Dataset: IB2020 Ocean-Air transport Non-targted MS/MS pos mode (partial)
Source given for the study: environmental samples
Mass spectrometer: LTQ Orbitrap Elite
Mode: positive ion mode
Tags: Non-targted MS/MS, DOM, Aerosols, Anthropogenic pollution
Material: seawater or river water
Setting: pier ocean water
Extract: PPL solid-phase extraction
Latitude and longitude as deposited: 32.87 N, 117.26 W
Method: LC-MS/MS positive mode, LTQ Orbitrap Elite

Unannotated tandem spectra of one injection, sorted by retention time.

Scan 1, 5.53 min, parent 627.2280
161.0963	22
303.2044	52
315.2057	27
321.2174	31
333.2156	95
463.2922	21
481.3040	445
499.3143	999
609.2092	38
627.2247	217

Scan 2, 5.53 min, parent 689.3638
63.9027	44
79.1116	49
88.0065	54
88.9065	78
116.0827	49
119.9692	57
135.0809	52
148.9250	73
153.0890	77
156.1018	109
176.1063	375
212.2467	49
218.9298	53
268.2170	48
285.1215	58
391.9372	62
569.2265	53
578.0728	83
601.3467	419
689.3662	999

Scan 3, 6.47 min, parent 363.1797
145.1012	38
163.0740	40
175.0745	38
203.1057	58
217.1223	42
239.1423	46
243.1369	70
257.1523	81
267.1368	56
271.1683	71
285.1470	148
299.1622	160
301.1765	49
303.1571	103
313.1431	49
317.1736	178
327.1572	87
327.1930	41
331.1526	52
345.1674	239
345.2045	64
363.1758	999

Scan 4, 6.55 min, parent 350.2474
166.1217	6
287.1640	6
304.1901	9
306.2415	13
314.1796	11
314.2475	8
318.1353	9
332.1520	12
332.1883	20
333.1711	9
350.2467	999

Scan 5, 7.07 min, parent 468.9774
169.0124	49
174.0668	114
175.0746	46
186.0150	16
300.9702	11
324.0613	6
326.9504	12
342.0717	12
468.9758	999

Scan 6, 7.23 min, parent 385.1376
81.0668	27
81.0716	33
93.0717	30
101.0439	31
115.0513	247
115.0595	999
117.0552	49
119.0875	39
121.1031	29
129.0752	84
131.0875	30
133.1032	75
141.0751	112
145.1030	28
147.1188	41
159.1188	45
169.1039	36
171.1161	28
173.1318	72
175.1475	98
303.2130	150
385.1336	375

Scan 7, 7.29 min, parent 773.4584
67.0917	47
76.0203	35
83.1022	42
159.8333	38
189.0892	40
229.2658	44
318.3039	45
350.1901	40
356.3986	41
381.3649	45
385.0359	44
395.1102	40
410.7242	46
583.5300	40
586.9069	39
657.5118	39
677.4005	119
695.4214	334
713.4341	999
752.8412	39
755.4286	134
773.4586	890

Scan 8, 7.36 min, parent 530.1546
214.1580	999
215.1611	22
341.0016	712
530.1522	403

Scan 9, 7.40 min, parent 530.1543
137.1191	21
140.1427	23
214.1581	999
341.0017	749
402.2637	29
530.1524	474

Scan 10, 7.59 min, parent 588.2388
236.1483	53
442.3144	134
460.3249	999
461.3280	110
588.2339	40

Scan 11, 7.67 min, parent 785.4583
200.8219	13
289.0998	21
470.4436	14
492.9666	13
585.0176	14
616.5824	15
616.9945	14
653.2460	14
672.3953	23
689.4068	23
690.4183	71
707.4229	74
708.4271	240
709.4205	21
725.4335	229
726.4376	653
727.4443	71
750.4287	15
767.4350	45
768.4500	123
769.4396	23
785.4554	999

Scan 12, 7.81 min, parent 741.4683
245.7364	7
528.3268	6
663.4385	27
664.4309	12
681.4449	176
682.4490	78
723.4517	22
741.4659	999
